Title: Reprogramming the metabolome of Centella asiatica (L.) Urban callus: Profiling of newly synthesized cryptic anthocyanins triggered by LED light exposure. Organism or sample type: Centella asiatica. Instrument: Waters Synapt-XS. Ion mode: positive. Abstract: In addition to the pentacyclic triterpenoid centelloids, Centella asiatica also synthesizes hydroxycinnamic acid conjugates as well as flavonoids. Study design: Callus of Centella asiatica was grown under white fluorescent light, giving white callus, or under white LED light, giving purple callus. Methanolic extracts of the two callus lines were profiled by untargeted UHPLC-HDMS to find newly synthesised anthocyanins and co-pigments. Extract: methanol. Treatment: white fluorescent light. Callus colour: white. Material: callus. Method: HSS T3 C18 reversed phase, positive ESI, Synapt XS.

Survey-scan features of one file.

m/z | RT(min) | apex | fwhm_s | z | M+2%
191.011 | 4.89 | 2.0e2 | 3 | - | -
349.086 | 4.89 | 2.1e2 | 3 | - | -
200.007 | 4.89 | 2.9e2 | 5 | - | -
194.136 | 4.90 | 2.4e2 | 9 | - | -
384.145 | 4.90 | 4.5e2 | 1 | 1 | -
252.095 | 4.91 | 1.9e2 | 3 | - | -
256.160 | 4.92 | 4.4e2 | 2 | - | -
224.153 | 4.92 | 4.0e2 | 6 | - | -
313.160 | 4.92 | 3.0e2 | 4 | - | -
176.092 | 4.92 | 2.1e2 | 2 | - | -
423.238 | 4.93 | 2.2e2 | 1 | - | -
242.207 | 4.93 | 4.4e2 | 4 | - | -
276.200 | 4.94 | 3.1e2 | 3 | - | -
356.189 | 4.94 | 2.9e2 | 9 | - | -
265.177 | 4.94 | 2.5e2 | 3 | - | -
194.134 | 4.94 | 2.0e2 | 3 | - | -
276.194 | 4.94 | 3.0e2 | 3 | - | -
391.116 | 4.94 | 2.6e2 | 2 | - | -
423.231 | 4.94 | 1.9e2 | 2 | - | -
283.192 | 4.95 | 5.0e2 | 3 | - | -
191.012 | 4.95 | 2.4e2 | 5 | - | -
325.117 | 4.95 | 2.0e2 | 4 | - | -
354.317 | 4.97 | 2.0e2 | 5 | - | -
194.139 | 4.97 | 1.9e2 | 1 | - | -
249.086 | 4.97 | 2.1e2 | 5 | - | -
201.141 | 4.98 | 2.0e2 | 4 | - | -
356.182 | 4.99 | 2.2e2 | 2 | - | -
224.154 | 4.99 | 2.0e2 | 2 | - | -
358.249 | 5.00 | 3.4e2 | 4 | - | -
598.255 | 5.00 | 3.0e2 | 5 | - | -
603.209 | 5.01 | 3.1e2 | 5 | - | -
279.186 | 5.01 | 2.0e2 | 10 | - | -
277.675 | 5.03 | 2.4e2 | 3 | - | -
354.314 | 5.03 | 1.9e2 | 1 | - | -
158.976 | 5.03 | 3.8e2 | 20 | - | -
289.093 | 5.04 | 2.4e2 | 2 | - | -
280.122 | 5.05 | 3.4e2 | 2 | - | -
325.120 | 5.05 | 2.1e2 | 5 | - | -
229.138 | 5.06 | 4.8e2 | 2 | - | -
451.165 | 5.06 | 2.2e2 | 4 | - | -
200.007 | 5.07 | 3.5e2 | 22 | - | -
191.009 | 5.07 | 2.2e2 | 2 | - | -
289.096 | 5.07 | 3.0e2 | 3 | - | -
158.018 | 5.09 | 4.1e2 | 24 | - | -
415.157 | 5.09 | 2.6e2 | 3 | - | -
191.012 | 5.09 | 1.9e2 | 3 | - | -
224.148 | 5.09 | 2.8e2 | 13 | - | -
171.166 | 5.10 | 2.9e2 | 9 | - | -
243.103 | 5.11 | 2.4e2 | 4 | - | -
472.185 | 5.12 | 2.7e2 | 3 | - | -
191.012 | 5.13 | 2.7e2 | 5 | - | -
194.136 | 5.13 | 2.2e2 | 8 | - | -
445.236 | 5.14 | 2.2e2 | 3 | - | -
354.319 | 5.14 | 2.0e2 | 3 | - | -
472.175 | 5.14 | 1.9e2 | 1 | - | -
158.976 | 5.15 | 4.3e2 | 18 | - | -
187.144 | 5.15 | 2.1e2 | 17 | - | -
191.009 | 5.15 | 2.1e2 | 3 | - | -
312.154 | 5.15 | 3.1e2 | 4 | - | -
385.144 | 5.15 | 2.1e2 | 2 | - | -
588.287 | 5.16 | 5.6e2 | 4 | 1 | 17
445.229 | 5.17 | 2.7e2 | 2 | - | -
589.282 | 5.17 | 2.0e2 | 3 | 1 | -
195.139 | 5.17 | 2.0e2 | 3 | - | -
312.158 | 5.17 | 3.0e2 | 1 | - | -
194.134 | 5.17 | 3.0e2 | 3 | - | -
171.167 | 5.18 | 3.2e2 | 7 | - | -
430.179 | 5.19 | 3.1e2 | 2 | - | -
203.158 | 5.20 | 2.8e2 | 3 | - | -
325.128 | 5.20 | 2.2e2 | 2 | - | -
211.125 | 5.20 | 3.8e2 | 3 | - | -
211.129 | 5.20 | 4.8e2 | 3 | - | -
430.168 | 5.21 | 2.4e2 | 3 | - | -
312.158 | 5.21 | 2.8e2 | 3 | - | -
171.163 | 5.21 | 2.7e2 | 3 | - | -
351.208 | 5.22 | 2.2e2 | 2 | - | -
384.124 | 5.22 | 3.0e2 | 5 | - | -
349.089 | 5.22 | 2.8e2 | 3 | - | -
384.142 | 5.22 | 2.0e2 | 2 | - | -
384.131 | 5.23 | 4.0e2 | 3 | - | -
472.187 | 5.23 | 2.7e2 | 2 | - | -
460.238 | 5.24 | 1.9e2 | 3 | - | -
571.206 | 5.24 | 3.0e2 | 2 | - | -
194.136 | 5.25 | 3.7e2 | 3 | - | -
280.123 | 5.25 | 3.2e2 | 13 | - | -
224.154 | 5.25 | 2.6e2 | 2 | - | -
247.150 | 5.25 | 2.2e2 | 6 | - | -
144.094 | 5.26 | 4.7e2 | 4 | - | -
246.147 | 5.26 | 3.4e2 | 3 | - | -
143.086 | 5.26 | 2.1e2 | 2 | - | -
547.244 | 5.26 | 2.0e2 | 3 | 1 | -
159.107 | 5.27 | 4.6e2 | 4 | - | -
409.227 | 5.27 | 3.8e2 | 2 | - | -
191.011 | 5.27 | 2.1e2 | 8 | - | -
565.229 | 5.27 | 2.0e2 | 4 | 1 | -
170.076 | 5.28 | 5.0e2 | 4 | - | -
146.074 | 5.29 | 4.0e2 | 3 | - | -
528.270 | 5.29 | 2.6e2 | 4 | 1 | -
357.245 | 5.30 | 2.1e2 | 3 | - | -
280.121 | 5.31 | 2.7e2 | 6 | - | -
233.171 | 5.31 | 3.5e2 | 3 | - | -
699.301 | 5.32 | 2.1e2 | 2 | - | -
400.227 | 5.32 | 4.4e2 | 2 | - | -
227.157 | 5.32 | 2.4e2 | 3 | - | -
305.148 | 5.34 | 2.8e2 | 2 | - | -
250.089 | 5.34 | 2.2e2 | 1 | - | -
224.148 | 5.35 | 2.6e2 | 7 | - | -
209.572 | 5.35 | 3.1e2 | 4 | - | -
715.248 | 5.36 | 2.0e2 | 2 | 1 | -
384.220 | 5.36 | 4.5e2 | 3 | - | -
270.218 | 5.37 | 5.0e2 | 3 | - | -
358.137 | 5.37 | 4.3e2 | 3 | - | -
280.124 | 5.37 | 3.4e2 | 1 | - | -
731.235 | 5.37 | 2.3e2 | 1 | - | -
456.245 | 5.37 | 2.1e2 | 2 | - | -
323.149 | 5.37 | 2.1e2 | 2 | - | -
213.060 | 5.37 | 4.4e2 | 6 | - | -
409.124 | 5.37 | 2.5e2 | 2 | - | -
401.219 | 5.37 | 2.0e2 | 3 | - | -
199.115 | 5.38 | 5.6e2 | 6 | - | -
384.224 | 5.38 | 4.8e2 | 5 | - | -
715.270 | 5.38 | 2.9e2 | 4 | - | -
259.141 | 5.38 | 2.4e2 | 5 | - | -
230.087 | 5.38 | 4.0e2 | 5 | - | -
433.109 | 5.38 | 2.5e2 | 6 | - | -
701.276 | 5.39 | 4.9e2 | 5 | - | -
341.162 | 5.39 | 2.4e2 | 2 | - | -
699.310 | 5.39 | 2.2e2 | 2 | - | -
363.146 | 5.40 | 4.8e2 | 2 | - | -
544.268 | 5.40 | 4.6e2 | 1 | - | -
721.232 | 5.40 | 3.9e2 | 5 | - | -
358.134 | 5.40 | 3.9e2 | 4 | - | -
721.253 | 5.40 | 2.5e2 | 2 | - | -
409.132 | 5.40 | 2.4e2 | 2 | - | -
379.121 | 5.40 | 2.0e2 | 2 | - | -
189.058 | 5.41 | 2.6e2 | 4 | - | -
378.122 | 5.41 | 2.2e2 | 4 | - | -
209.574 | 5.41 | 4.5e2 | 7 | - | -
232.072 | 5.41 | 4.4e2 | 1 | - | -
354.168 | 5.41 | 3.3e2 | 2 | - | -
224.146 | 5.41 | 2.8e2 | 1 | - | -
566.239 | 5.41 | 2.1e2 | 1 | - | -
359.130 | 5.42 | 4.2e2 | 4 | - | -
176.091 | 5.42 | 3.3e2 | 3 | - | -
203.158 | 5.42 | 5.0e2 | 3 | - | -
233.171 | 5.42 | 3.0e2 | 3 | - | -
224.149 | 5.43 | 3.3e2 | 8 | - | -
261.113 | 5.43 | 2.5e2 | 2 | - | -
354.174 | 5.44 | 3.6e2 | 3 | - | -
280.121 | 5.44 | 2.9e2 | 7 | - | -
336.157 | 5.44 | 3.2e2 | 1 | - | -
400.216 | 5.45 | 3.3e2 | 2 | - | -
209.579 | 5.45 | 2.3e2 | 2 | - | -
171.165 | 5.46 | 2.4e2 | 14 | - | -
382.205 | 5.46 | 4.5e2 | 4 | 1 | -
290.115 | 5.46 | 3.0e2 | 3 | - | -
191.012 | 5.46 | 2.4e2 | 8 | - | -
187.146 | 5.47 | 2.1e2 | 2 | - | -
289.107 | 5.47 | 2.8e2 | 4 | - | -
270.218 | 5.48 | 6.5e2 | 3 | - | -
336.161 | 5.49 | 4.2e2 | 3 | - | -
290.111 | 5.49 | 2.2e2 | 3 | - | -
158.017 | 5.49 | 3.6e2 | 10 | - | -
543.277 | 5.49 | 2.4e2 | 2 | - | -
158.975 | 5.49 | 3.4e2 | 6 | - | -
213.143 | 5.52 | 4.1e2 | 3 | - | -
699.298 | 5.53 | 5.2e2 | 4 | - | -
180.166 | 5.53 | 3.3e2 | 3 | - | -
322.150 | 5.53 | 3.2e2 | 3 | - | -
470.177 | 5.53 | 1.9e2 | 3 | - | -
377.120 | 5.53 | 5.3e2 | 5 | 1 | -
357.193 | 5.53 | 4.3e2 | 3 | - | -
384.221 | 5.53 | 2.5e2 | 3 | - | -
304.141 | 5.54 | 2.0e2 | 3 | - | -
400.219 | 5.54 | 4.2e2 | 3 | - | -
453.251 | 5.54 | 3.0e2 | 4 | - | -
304.203 | 5.55 | 3.1e2 | 2 | - | -
330.214 | 5.56 | 2.3e2 | 6 | - | -
259.127 | 5.57 | 2.0e2 | 1 | - | -
224.148 | 5.58 | 3.6e2 | 6 | - | -
171.166 | 5.58 | 3.1e2 | 7 | - | -
187.144 | 5.58 | 2.3e2 | 11 | - | -
321.142 | 5.58 | 5.1e2 | 3 | - | -
205.112 | 5.60 | 2.2e2 | 3 | - | -
261.148 | 5.60 | 6.1e2 | 2 | - | -
446.174 | 5.60 | 3.0e2 | 2 | - | -
423.213 | 5.60 | 2.4e2 | 3 | - | -
191.009 | 5.60 | 2.2e2 | 8 | - | -
200.006 | 5.63 | 3.8e2 | 6 | - | -
194.138 | 5.63 | 2.8e2 | 5 | - | -
329.208 | 5.64 | 3.8e2 | 2 | - | -
211.127 | 5.65 | 5.5e2 | 3 | - | -
281.142 | 5.65 | 2.1e2 | 3 | - | -
354.313 | 5.65 | 1.9e2 | 9 | - | -
367.086 | 5.65 | 5.5e2 | 3 | - | -
369.084 | 5.66 | 2.0e2 | 4 | - | -
224.146 | 5.67 | 2.8e2 | 3 | - | -
209.570 | 5.67 | 2.5e2 | 2 | - | -
378.122 | 5.67 | 2.4e2 | 2 | - | -
171.164 | 5.67 | 2.2e2 | 2 | - | -
